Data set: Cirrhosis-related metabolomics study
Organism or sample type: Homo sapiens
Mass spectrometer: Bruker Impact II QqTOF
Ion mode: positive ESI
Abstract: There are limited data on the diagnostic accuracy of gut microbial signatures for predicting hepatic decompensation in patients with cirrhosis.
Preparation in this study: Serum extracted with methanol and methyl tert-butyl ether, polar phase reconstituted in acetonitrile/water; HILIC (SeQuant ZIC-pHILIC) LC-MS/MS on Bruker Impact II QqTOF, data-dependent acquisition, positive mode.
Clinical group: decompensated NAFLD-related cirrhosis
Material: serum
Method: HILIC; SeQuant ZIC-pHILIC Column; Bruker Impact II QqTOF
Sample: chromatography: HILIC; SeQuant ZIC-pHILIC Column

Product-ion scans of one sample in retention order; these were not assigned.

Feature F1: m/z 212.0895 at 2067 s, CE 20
M/Z	212.094
Intensity	100

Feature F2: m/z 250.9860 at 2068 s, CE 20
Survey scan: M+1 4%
M/Z	196.966	223.976	241.987	250.986
Intensity	47	100	70	55

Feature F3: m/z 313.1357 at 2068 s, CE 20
M/Z	91.054	149.023	311.200
Intensity	100	30	39

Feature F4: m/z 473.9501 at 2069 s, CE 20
M/Z	464.958
Intensity	100

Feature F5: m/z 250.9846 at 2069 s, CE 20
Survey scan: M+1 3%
M/Z	196.965	223.977	241.988	250.987
Intensity	55	100	91	48

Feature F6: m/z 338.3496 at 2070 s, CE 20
M/Z	338.341
Intensity	100

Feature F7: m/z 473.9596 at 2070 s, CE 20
M/Z	464.960	473.956
Intensity	85	100

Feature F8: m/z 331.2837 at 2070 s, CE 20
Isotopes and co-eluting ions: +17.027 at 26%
M/Z	91.054
Intensity	100

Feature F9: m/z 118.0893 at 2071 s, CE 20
M/Z	72.080
Intensity	100

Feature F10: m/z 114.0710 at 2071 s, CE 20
M/Z	70.065	114.068
Intensity	96	100

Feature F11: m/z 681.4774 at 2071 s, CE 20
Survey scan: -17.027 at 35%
M/Z	607.388	608.388	663.457	664.456	665.461
Intensity	21	11	100	62	11

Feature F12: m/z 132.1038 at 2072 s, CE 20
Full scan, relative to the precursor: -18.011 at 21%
M/Z	86.096
Intensity	100

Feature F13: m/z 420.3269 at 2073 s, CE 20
M/Z	171.138
Intensity	100

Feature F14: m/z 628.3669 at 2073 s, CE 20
M/Z	628.374
Intensity	100

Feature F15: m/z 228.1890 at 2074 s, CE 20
M/Z	67.054	81.069	89.038	95.086
Intensity	73	49	50	100

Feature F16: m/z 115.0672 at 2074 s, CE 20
M/Z	70.065	72.081
Intensity	63	100

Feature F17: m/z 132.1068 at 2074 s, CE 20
M/Z	86.096
Intensity	100

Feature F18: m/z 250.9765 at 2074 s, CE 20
M/Z	196.966	223.977	241.987
Intensity	63	100	95

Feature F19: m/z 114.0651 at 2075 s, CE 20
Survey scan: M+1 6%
M/Z	70.065	114.067
Intensity	76	100

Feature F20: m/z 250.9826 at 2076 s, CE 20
M/Z	196.966	223.975	241.987
Intensity	57	100	83

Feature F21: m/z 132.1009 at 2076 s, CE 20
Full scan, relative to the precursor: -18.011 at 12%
M/Z	86.096
Intensity	100

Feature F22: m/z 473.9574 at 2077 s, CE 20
M/Z	473.955
Intensity	100

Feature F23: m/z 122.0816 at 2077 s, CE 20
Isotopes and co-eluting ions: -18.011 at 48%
M/Z	122.097
Intensity	100

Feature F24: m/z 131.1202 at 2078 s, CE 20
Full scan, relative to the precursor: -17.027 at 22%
M/Z	86.096	89.071
Intensity	100	20

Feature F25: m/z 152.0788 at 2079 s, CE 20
M/Z	95.060
Intensity	100

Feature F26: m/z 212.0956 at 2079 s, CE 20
M/Z	212.095
Intensity	100

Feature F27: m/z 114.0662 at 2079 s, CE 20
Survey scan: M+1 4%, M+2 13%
M/Z	70.065	114.066
Intensity	47	100

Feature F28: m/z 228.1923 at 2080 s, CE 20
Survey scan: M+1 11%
M/Z	81.070	89.039	95.085	185.081
Intensity	53	47	100	39

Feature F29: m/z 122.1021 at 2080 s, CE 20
M/Z	122.097
Intensity	100

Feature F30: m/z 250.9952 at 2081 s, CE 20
M/Z	196.964	223.977	241.987
Intensity	81	100	100

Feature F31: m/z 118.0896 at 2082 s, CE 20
M/Z	72.081
Intensity	100

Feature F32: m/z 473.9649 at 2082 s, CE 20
M/Z	473.960
Intensity	100

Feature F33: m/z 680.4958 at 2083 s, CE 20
M/Z	607.391	608.398	663.452	664.456	665.457
Intensity	19	12	100	51	11

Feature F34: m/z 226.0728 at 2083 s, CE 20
M/Z	81.069	83.085	95.086	109.101
Intensity	94	64	100	86

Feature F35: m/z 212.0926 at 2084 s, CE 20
M/Z	212.095
Intensity	100

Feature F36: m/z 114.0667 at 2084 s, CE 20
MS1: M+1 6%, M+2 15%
M/Z	70.065	114.066
Intensity	71	100

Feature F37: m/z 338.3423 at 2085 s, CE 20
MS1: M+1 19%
M/Z	90.055	338.341
Intensity	79	100

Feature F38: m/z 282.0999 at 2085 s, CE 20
M/Z	73.028	115.039	282.101
Intensity	100	51	96

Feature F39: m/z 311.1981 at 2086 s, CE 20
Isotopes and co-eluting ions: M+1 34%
M/Z	91.054	149.023	311.199
Intensity	100	37	38

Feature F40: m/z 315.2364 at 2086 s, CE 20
M/Z	91.054	149.023	315.233
Intensity	100	38	33
